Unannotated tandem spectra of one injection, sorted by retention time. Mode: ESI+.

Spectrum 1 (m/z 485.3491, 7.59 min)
485.3532:100 162.0807:57 239.2421:50 330.7810:45 147.9958:44 448.3809:41 446.3135:38 483.3790:32 305.1274:30 429.2824:27 391.4695:26 405.3014:18

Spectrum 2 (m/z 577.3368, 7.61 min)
240.9600:100 411.1473:57 409.1454:37 170.9393:35 190.1647:34 168.9413:32 107.0852:30 241.9678:30 169.9398:29 413.1598:29 575.4152:28 178.1764:27 186.9434:27 188.9453:27 242.9611:27 466.2598:27 409.3094:25 577.3287:24 222.9454:24 200.2441:22 574.4204:22 309.0262:22

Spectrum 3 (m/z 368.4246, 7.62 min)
368.4229:100 226.2623:19 102.0503:17 130.0410:15 103.0480:14 153.0992:14 243.1767:14 216.1158:13 198.1317:13 217.0737:13 255.0787:12 329.0056:10 306.1638:9 324.3328:8 243.0091:6 210.9536:5 245.8875:5 210.9912:5

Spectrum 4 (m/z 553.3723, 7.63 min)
550.6238:100 551.6479:47 237.1129:46 407.2259:46 551.3594:45 465.2199:41 110.0986:39 174.0792:39 179.0727:38 300.1754:35 534.9938:35 97.1150:34 298.3333:34 213.1009:32 218.1510:32 413.8961:31 187.0703:29 369.2066:28 183.0685:27 551.6140:27 389.2743:21 485.2553:19

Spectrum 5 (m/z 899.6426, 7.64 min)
537.3914:100 538.3997:60 539.3914:15 385.2338:11 540.4314:10 540.3984:10 209.1534:6 502.2415:5 349.0562:5 178.9981:5 389.2782:5 238.9092:5 259.9138:5 271.1247:5 287.1272:5 252.8789:4 184.8907:4 897.5952:4 339.3965:4 400.7215:4 454.2782:4 163.1463:4

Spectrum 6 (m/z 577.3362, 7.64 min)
240.9564:100 242.9593:82 143.0223:44 168.9388:43 410.1467:39 409.1462:37 539.3160:34 207.1119:33 243.9344:33 162.8566:29 349.2719:29 550.4426:29 222.9452:27 541.8380:26 574.8772:26 132.9164:24 288.1702:24 411.1553:24 140.9105:23 150.9323:23 575.3497:23 404.2232:22

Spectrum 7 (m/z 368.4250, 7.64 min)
368.4241:100 119.0901:19 111.0026:17 324.3289:17 180.9660:16 233.0816:16 184.8851:15 210.9635:15 362.0822:14 345.9211:13 130.9959:13 322.7287:12 284.2912:11 129.0645:9 237.1435:9 339.3524:7 323.8022:5 148.9339:3 225.2065:2

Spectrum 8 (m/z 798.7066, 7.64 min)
143.0163:100 284.2960:72 329.2147:54 330.2158:52 285.3025:42 537.3920:42 795.5597:27 161.0248:26 182.9554:22 543.8610:21 544.3878:21 217.1058:19 218.9945:19 226.9631:19 658.2401:19 543.3697:18 117.0184:18 184.8907:18 571.3393:17 95.0161:17 460.2791:17 287.1103:16

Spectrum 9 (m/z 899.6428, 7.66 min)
537.3916:100 538.3976:26 539.3982:11 385.2321:9 385.1852:6 386.2412:4 384.3384:4 383.2974:4 252.8814:3 131.0894:3 537.1060:3 228.2153:3 519.6744:3 531.9279:3 288.7957:3 224.8841:3 369.2073:3 156.1333:3 404.2794:3 381.1223:3 385.3293:3 540.4261:3

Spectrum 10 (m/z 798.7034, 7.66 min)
143.0173:100 543.3736:53 544.3719:37 537.3965:33 403.1399:33 795.5406:33 543.8629:31 543.9017:24 285.3007:24 749.3533:24 144.0202:23 545.3695:22 284.2956:21 545.8669:21 679.3201:20 751.3612:20 122.0931:19 162.9385:19 376.6786:19 544.8799:19 509.1555:19 223.0939:18

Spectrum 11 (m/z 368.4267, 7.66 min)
368.4256:100 321.1112:46 197.1495:38 284.3014:37 121.1055:35 261.1346:35 268.2779:33 307.3000:30 366.2794:27 155.9170:26 324.3434:24 335.1493:24 359.2363:24 283.2586:22 343.1174:21 288.0048:9 245.2200:4

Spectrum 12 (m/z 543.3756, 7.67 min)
540.3966:100 180.9518:80 541.4053:68 331.1062:56 359.7721:45 541.3549:45 164.9355:44 204.9551:43 405.1415:41 102.9146:41 181.9474:41 222.9809:41 236.9701:41 371.1712:39 170.0254:38 312.2462:37 273.0355:36 432.2433:36 123.1110:36 221.9983:36 331.0809:36 223.9777:35

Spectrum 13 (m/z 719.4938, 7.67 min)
719.4846:100 217.1059:25 343.2722:22 261.1636:21 293.1549:20 403.2036:20 168.8104:20 716.4583:20 177.0596:19 567.4714:19 159.0816:19 277.0989:19 303.1899:19 232.1104:18 298.8597:18 463.1061:18 493.2589:18 505.0557:18 508.3665:18 203.1072:17 227.1972:17 702.1483:17

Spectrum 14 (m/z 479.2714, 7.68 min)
479.2691:100 101.0635:15 407.7608:14 178.9824:13 331.1029:12 331.1753:12 109.1027:11 226.2533:11 353.0205:11 190.0907:10 150.0194:10 217.1031:10 189.0247:9 244.2674:9 301.1800:9 180.9475:8 302.7883:7 283.1182:6 216.0048:5 150.0364:4 196.8284:4 322.3716:1

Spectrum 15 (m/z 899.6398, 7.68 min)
537.3946:100 538.3948:41 539.3970:20 537.4485:19 287.1410:13 386.4760:13 531.6943:11 182.8857:11 193.1654:11 897.5938:11 386.2648:10 536.0261:10 107.0873:10 217.1060:10 767.5226:10 497.2900:10 252.8712:9 283.2622:9 294.9572:9 325.3301:9 320.0566:9 227.1853:9

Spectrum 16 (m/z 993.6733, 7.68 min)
537.3933:100 479.2727:83 538.4000:36 480.2761:25 481.2784:8 180.9154:6 461.6642:6 219.7622:5 327.1779:5 333.0832:5 454.4612:5 267.1871:5 153.9772:5 533.3477:5 538.6097:5 477.3267:5 509.2379:5 499.0669:5 291.2024:5 160.1202:4 369.2081:4 371.1715:4

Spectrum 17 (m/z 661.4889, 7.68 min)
661.4865:100 440.2008:41 269.2014:19 608.4088:17 383.1457:17 575.3647:17 258.9588:16 659.4392:16 659.5743:16 653.6736:15 172.9420:15 548.4000:14 551.3542:14 403.1480:14 503.3489:14 551.1393:13 598.2941:12 649.9237:12 658.5474:12 495.2638:11 555.2259:11 602.3513:11

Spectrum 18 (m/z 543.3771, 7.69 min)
540.3975:100 541.3863:87 329.1042:73 417.1788:48 173.0964:47 185.0453:47 216.9418:47 231.0009:47 421.1436:46 541.4260:46 216.9711:45 152.9565:42 333.1413:42 144.0155:41 275.0422:41 421.0700:41 95.0841:41 235.0124:41 245.1609:41 540.3016:41 179.9345:40 272.9732:40

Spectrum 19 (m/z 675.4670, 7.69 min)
537.3990:100 675.4667:86 538.4024:41 329.1032:20 540.3802:20 673.9227:20 153.0279:19 226.8405:19 530.3825:18 475.3633:17 672.3994:17 259.7665:15 157.0574:14 267.9554:14 221.0565:14 415.3150:14 671.5997:14 167.0335:13 234.9636:13 261.0448:13 422.3575:13 617.4061:13

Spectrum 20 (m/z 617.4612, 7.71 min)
240.9594:100 409.1464:96 617.4620:83 577.3380:79 242.9607:63 578.3392:55 579.3383:53 411.1531:36 537.3875:36 241.9641:32 411.1363:26 222.9433:25 180.9542:23 239.1223:21 224.9504:21 219.0092:20 349.1131:20 186.9459:19 333.1238:19 164.9312:19 519.0454:19 615.3601:19

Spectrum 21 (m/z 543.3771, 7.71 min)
540.4107:100 331.1068:89 403.1343:79 231.0052:76 329.0994:71 540.3926:70 219.0080:64 194.9597:59 110.1365:56 326.9878:54 171.0135:49 439.1324:48 194.9374:47 491.1365:47 224.9922:46 541.3210:46 158.9441:45 297.2456:45 332.1039:45 164.9261:44 162.9297:43 178.9189:43

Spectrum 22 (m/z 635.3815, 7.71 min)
632.4513:100 537.3988:86 122.0935:74 463.2350:58 633.4567:47 269.1078:43 575.3574:42 269.1465:41 402.2063:41 537.3229:41 131.0858:40 159.0825:38 147.0820:38 212.1004:38 164.1194:37 326.1714:37 577.3728:37 135.0432:36 283.2610:35 308.1563:35 631.4440:34 123.0896:32

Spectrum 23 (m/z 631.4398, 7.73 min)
631.4393:100 269.0996:29 520.2934:25 331.3565:24 305.1723:20 403.2840:20 445.1202:20 570.3915:20 575.3869:20 586.4265:20 357.0746:19 223.1062:18 297.1695:18 519.2938:17 525.3708:17 549.3793:17 191.0740:16 209.0846:16 238.7803:16 251.0957:16 629.3953:16 215.0785:15

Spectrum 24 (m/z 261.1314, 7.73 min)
261.1317:100 248.1242:36 103.9572:25 192.0522:21

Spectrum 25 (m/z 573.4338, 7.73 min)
573.4354:100 115.0248:15 570.0209:13 461.2838:12 515.4458:11 135.0846:11 219.1814:11 235.1314:11 263.1231:11 123.1158:10 161.0130:10 240.9567:10 125.0980:10 553.7075:10 571.3778:10 568.6105:10 403.4518:9 470.4423:9 521.2822:9 167.9299:9 501.3684:9 540.8616:9

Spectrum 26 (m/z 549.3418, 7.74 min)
549.3343:100 489.3209:84 439.2368:62 298.3546:59 437.2069:57 220.1135:56 377.1935:53 547.3891:50 179.0691:49 225.0787:49 521.6413:49 350.9258:48 225.0366:47 111.0409:44 310.1540:41 226.0678:40 133.0640:38 207.0676:38 547.3425:37 181.0499:36 490.3242:36 514.3529:36

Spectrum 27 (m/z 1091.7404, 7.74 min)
577.3320:100 579.3398:44 578.3342:26 409.1515:20 240.9618:20 411.1428:16 580.3358:14 242.9590:11 410.1599:10 334.1775:7 642.9154:6 221.1098:6 161.9845:6 384.3349:6 576.0191:6 412.1510:6 816.2942:6 304.8907:5 1089.6700:5 529.7961:5 510.2580:5 574.3866:5

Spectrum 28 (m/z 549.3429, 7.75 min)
549.3393:100 161.0593:86 225.0744:76 377.1895:49 207.0657:47 179.0688:43 433.2475:39 281.1257:36 490.3189:35 240.9997:31 284.2948:30 489.3254:30 465.2461:30 235.1326:29 281.1524:29 491.3250:29 95.0880:28 307.1956:28 512.2964:27 163.0702:26 298.3392:26 242.9499:25

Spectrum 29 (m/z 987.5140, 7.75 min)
473.1012:100 471.1041:93 172.1148:79 116.0528:32 472.1082:24 475.1041:17 474.1053:16 173.1195:13 476.1027:12 363.1689:12 286.0364:10 174.1112:9 288.0273:7 537.3988:7 287.0378:7 128.1391:6 419.2315:4 208.0788:4 420.0009:4 307.1083:4 584.1487:4 413.7143:4

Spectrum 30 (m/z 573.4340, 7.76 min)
573.4302:100 240.9594:48 254.0530:41 147.1252:37 123.1158:36 409.1323:35 121.1012:34 229.0972:31 409.2651:31 168.9401:29 222.9484:29 116.0152:28 233.0788:27 251.2091:26 528.3950:26 466.2770:23 571.3471:23 311.2975:22 349.1681:22 369.1381:21 457.3380:20 347.0588:19

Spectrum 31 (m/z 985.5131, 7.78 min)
471.1058:100 172.1154:66 473.1035:56 472.1120:26 474.1055:20 116.0528:15 475.0998:13 173.1171:10 128.1432:8 286.0371:7 174.1105:4 320.8697:4 268.0222:4 288.0310:4 159.1424:3 471.1837:3 100.9378:3 143.0239:3 307.1128:3 218.0724:2 129.1487:2 275.1286:2

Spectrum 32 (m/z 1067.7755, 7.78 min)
553.3635:100 549.3343:46 551.3583:35 554.3801:30 555.3694:26 538.4031:23 551.3946:19 537.3970:18 556.3608:18 225.0848:15 313.1764:15 172.1058:14 380.1216:14 207.0668:14 548.8720:14 139.0507:13 401.1453:13 854.2924:13 392.7034:13 337.2414:13 388.9419:13 550.3882:13

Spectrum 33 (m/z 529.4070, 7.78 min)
529.4145:100 143.0169:92 181.1648:20 144.0191:16 515.4424:16 142.0022:16 95.0843:16 188.8774:16 105.0021:15 139.0708:15 158.9569:15 305.1521:15 475.3253:15 115.0195:14 132.1127:14 284.2653:14 133.0293:14 167.0699:14 465.2687:14 465.3203:14 238.0893:14 460.5327:13

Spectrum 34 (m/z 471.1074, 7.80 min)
172.1158:100 116.0528:47 117.0576:13 451.2644:13 286.0251:11 128.1435:11 110.0697:10 208.0819:10 204.0946:10 174.1106:9 268.0293:9 469.3129:9 119.1339:9 150.9621:9 458.2888:9 411.0921:9 130.1572:8 412.1830:8 311.2843:8 137.0932:7 471.1028:7 413.2296:7

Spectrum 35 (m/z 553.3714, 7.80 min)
185.0790:100 551.6263:83 167.0713:75 553.3785:64 551.3585:57 491.3439:54 518.2749:48 144.9560:45 288.0293:44 305.1799:40 492.3468:40 550.6273:40 299.3459:39 550.3262:39 121.0621:38 298.2691:37 298.3521:36 439.2385:35 197.0802:35 193.0828:34 468.3304:34 489.3298:33

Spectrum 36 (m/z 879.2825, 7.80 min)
471.1054:100 172.1161:50 473.1054:50 474.1078:20 472.1095:18 475.1073:12 116.0534:9 158.9628:7 286.0375:6 173.1240:6 226.9583:5 268.0235:5 149.1823:5 153.0381:4 129.1474:4 288.0378:4 117.0576:4 143.0215:4 128.1397:4 367.2211:4 476.1172:4 393.1492:4

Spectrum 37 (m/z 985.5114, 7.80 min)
471.1050:100 473.1037:75 172.1153:67 472.1075:28 116.0535:22 474.1075:14 286.0366:12 419.2304:12 174.1128:9 475.0957:8 363.1725:8 128.1444:7 476.1371:7 476.0911:6 469.3086:6 395.1658:6 268.0262:5 467.2972:5 251.0583:4 173.1209:4 406.8699:4 261.7758:4

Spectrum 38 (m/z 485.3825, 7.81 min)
321.1620:100 213.0028:94 131.0100:90 326.6820:78 207.1212:75 483.3637:71 195.0959:63 233.9066:63 322.2651:63 254.2440:55 369.3571:53 343.3802:10

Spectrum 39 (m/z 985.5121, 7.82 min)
471.1057:100 172.1149:62 473.1043:50 472.1049:36 116.0540:35 173.1178:17 474.1049:15 288.0360:11 537.3891:10 475.1084:9 473.1555:9 539.4188:8 432.2358:7 286.0405:7 174.1104:6 214.1427:6 141.9807:6 289.0398:6 415.5060:6 417.2280:5 422.2556:5 268.0281:5

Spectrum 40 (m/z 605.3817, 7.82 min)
537.3961:100 538.3978:46 539.3816:24 603.4057:12 362.2270:11 240.9537:11 388.9179:11 603.4835:11 183.1093:10 603.8470:10 179.0048:9 537.2623:9 495.1225:9 381.2861:8 536.4691:8 283.2692:8 469.9119:8 540.3805:8 469.1873:8 333.1889:7 229.9924:7 398.4109:7

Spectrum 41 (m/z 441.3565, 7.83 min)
441.3535:100 275.1448:43 225.1681:37 311.2979:33 401.2963:33 371.1566:28 394.2347:28 427.1365:23 350.1771:21 350.1100:20 95.8816:14 431.4583:9

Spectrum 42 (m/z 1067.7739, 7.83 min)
553.3654:100 549.3379:41 537.3954:28 555.3664:26 554.3757:23 557.3857:21 551.4086:19 313.1937:18 165.1305:17 226.9505:16 539.4050:16 446.1835:15 140.1416:15 490.7479:15 165.0512:15 556.3644:15 137.0581:14 143.0095:14 487.2709:14 178.0465:12 273.1313:12 410.3011:12

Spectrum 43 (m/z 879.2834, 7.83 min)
471.1045:100 172.1144:58 473.0994:50 472.1105:43 474.1067:36 158.9676:25 173.1201:22 537.3856:22 226.9496:18 368.1259:17 116.0518:15 143.0285:15 283.0482:15 495.1225:15 337.8480:14 397.1922:14 357.9630:14 183.0635:14 425.3040:14 185.8884:13 473.0407:13 286.0368:13

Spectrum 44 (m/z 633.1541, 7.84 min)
633.1483:100 207.0320:53 293.1722:51 631.4406:49 211.0972:40 301.0212:37 163.0982:35 341.0673:33 105.0661:32 118.0876:32 325.0681:32 180.9100:32 299.0664:32 631.4476:31 226.0409:30 206.0880:30 281.0357:29 245.1423:28 289.0159:28 375.1046:28 209.0300:28 333.1123:28

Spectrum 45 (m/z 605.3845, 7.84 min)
537.3948:100 538.3975:38 603.4006:16 403.1720:13 539.4064:13 121.0552:12 369.2044:11 143.0189:10 306.0665:10 240.2341:10 338.3307:9 180.9743:9 435.2323:9 605.3782:9 248.9996:9 337.2626:8 249.8672:8 414.1031:8 523.1333:8 334.2794:7 486.8444:7 540.3767:7

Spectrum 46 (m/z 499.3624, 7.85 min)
499.3632:100 250.1693:25 384.4637:25 299.2145:22 253.2480:22 497.3478:19 171.1173:18 411.6888:17 496.3118:16 368.2822:15 367.2135:13 369.1956:12 376.2156:12 445.3134:12 496.4782:11 218.0866:10 423.9256:8 342.2703:6

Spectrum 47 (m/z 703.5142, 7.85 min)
703.5066:100 591.3814:37 479.2612:32 591.3488:29 569.3416:24 325.0897:23 227.0234:22 461.2325:22 181.0546:21 431.1851:21 437.3483:21 640.0270:21 480.3013:20 645.5473:20 571.6091:19 654.9159:19 341.2695:18 661.4517:18 104.0465:18 303.0447:18 656.1287:18 499.3471:17

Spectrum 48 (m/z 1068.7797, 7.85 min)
553.3718:100 551.4050:48 555.3793:34 554.3772:31 354.0347:15 400.1724:15 552.4126:14 549.8878:14 495.2948:13 544.3665:12 313.1805:12 551.1393:12 537.4034:12 556.3615:11 446.1916:11 551.9012:11 129.9866:11 265.9556:11 538.3585:11 538.4620:11 558.3960:11 263.2006:10

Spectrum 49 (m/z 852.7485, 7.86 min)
143.0147:100 115.0214:67 537.3848:42 161.0258:34 329.2140:27 330.2162:27 145.0165:23 789.4738:20 123.1186:19 540.3942:19 118.1149:18 651.4214:17 322.1716:17 849.5605:17 828.6172:16 187.0760:16 338.1111:16 685.4418:16 139.0739:15 197.9694:15 198.1828:15 217.1002:15

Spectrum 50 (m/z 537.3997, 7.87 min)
537.3956:100 369.2049:3 370.2070:1 522.2278:1 420.9598:1 370.2749:1 389.7737:1 460.9291:1 463.8892:1 492.3890:1

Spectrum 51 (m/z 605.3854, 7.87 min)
537.3954:100 538.3968:45 603.4013:15 222.9604:13 308.0335:12 603.3463:12 417.3496:11 601.8630:11 251.1241:10 329.1140:10 355.0766:10 537.5710:9 602.3856:9 266.0627:9 338.2576:9 278.2101:9 199.0041:8 362.2419:8 536.9160:8 603.4705:8 540.3864:8 591.5852:8

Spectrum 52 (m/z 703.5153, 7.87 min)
703.5057:100 591.3875:53 126.1040:26 592.3958:25 593.4067:21 228.1524:21 641.9368:21 647.5058:20 186.2276:18 404.8162:18 577.9936:18 372.0963:16 657.2508:16 121.1100:15 191.0303:15 571.5757:15 646.3751:15 632.7669:15 434.3484:14 618.3560:14 537.4064:14 667.3462:14

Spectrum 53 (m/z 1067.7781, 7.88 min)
553.3715:100 554.3791:50 555.3686:41 538.3975:22 552.4111:21 186.0077:17 551.4132:16 537.3951:16 157.1048:13 539.3907:13 408.3237:13 557.3477:12 690.3383:12 445.0026:12 296.1788:11 311.2871:11 475.9754:11 265.2063:10 389.1924:10 1066.0299:10 488.1848:10 313.1832:10

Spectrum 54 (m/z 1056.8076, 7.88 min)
538.3991:100 537.3966:98 539.3976:48 540.3961:15 541.3981:2

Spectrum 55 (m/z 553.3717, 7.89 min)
550.6323:100 551.3447:55 472.3842:50 298.3517:48 551.6257:43 109.1069:41 168.0382:40 551.3975:40 551.7046:40 550.2424:38 256.2945:37 117.9570:35 220.1016:35 236.2405:35 238.1563:34 300.1894:34 221.0446:31 326.3144:31 466.2641:31 473.3865:31 156.0985:31 438.1602:31

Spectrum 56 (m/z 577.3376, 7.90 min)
240.9624:100 168.9366:50 242.9571:47 575.4082:38 222.9474:35 409.1428:27 411.1519:23 472.1575:22 186.9453:21 481.1390:21 188.9727:20 410.1649:20 135.1077:19 329.8401:19 363.7699:19 449.3838:19 339.1145:18 575.3590:18 178.9397:17 257.0119:17 314.2507:17 574.4284:17

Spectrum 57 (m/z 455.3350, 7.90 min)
455.3304:100 378.0243:63 387.1414:62 425.2336:51 351.9219:46 138.9917:44 169.9917:41 195.0843:36 208.0756:35 352.1048:35 355.2452:34 439.0438:30 165.9805:24 252.8870:23 161.0584:21 388.1602:10

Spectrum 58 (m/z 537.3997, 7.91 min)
537.3952:100 369.2091:3 370.2156:1 200.1399:1 295.8979:1 323.9458:1 491.2765:1 535.4180:1 260.1805:1 369.0770:1 413.0992:1 504.8995:1 271.8038:1 520.2964:1 520.5007:1 151.0792:1 522.2004:1 316.8564:1 426.8194:1 455.2718:1 392.1111:1 401.6587:1

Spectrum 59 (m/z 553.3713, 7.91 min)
550.6263:100 551.3323:67 551.3958:66 327.3255:63 471.3651:53 311.2993:52 551.6368:52 389.1608:51 171.0782:50 472.3789:44 192.0742:43 230.9930:43 255.2314:41 110.0590:38 553.3780:37 506.2957:36 414.0909:35 249.3074:34 95.0491:32 236.1334:32 472.3711:32 473.3735:32

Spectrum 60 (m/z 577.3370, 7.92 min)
240.9574:100 242.9558:78 577.3316:38 575.4052:37 186.9456:32 409.1448:30 412.1506:27 121.0618:26 410.1541:25 169.1779:24 125.0846:23 170.9402:23 241.9666:22 273.1902:20 464.2507:20 465.2247:20 431.3255:20 411.1415:19 410.1291:19 574.4150:19 539.4182:18 222.9468:18

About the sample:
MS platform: maXis
Run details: run type: standard; method: Bruker maXis qTOF, positive ESI, C18 reversed phase LC-MS/MS; material: natural product library compound MLS001076861
Study: NIH Natural Products Library
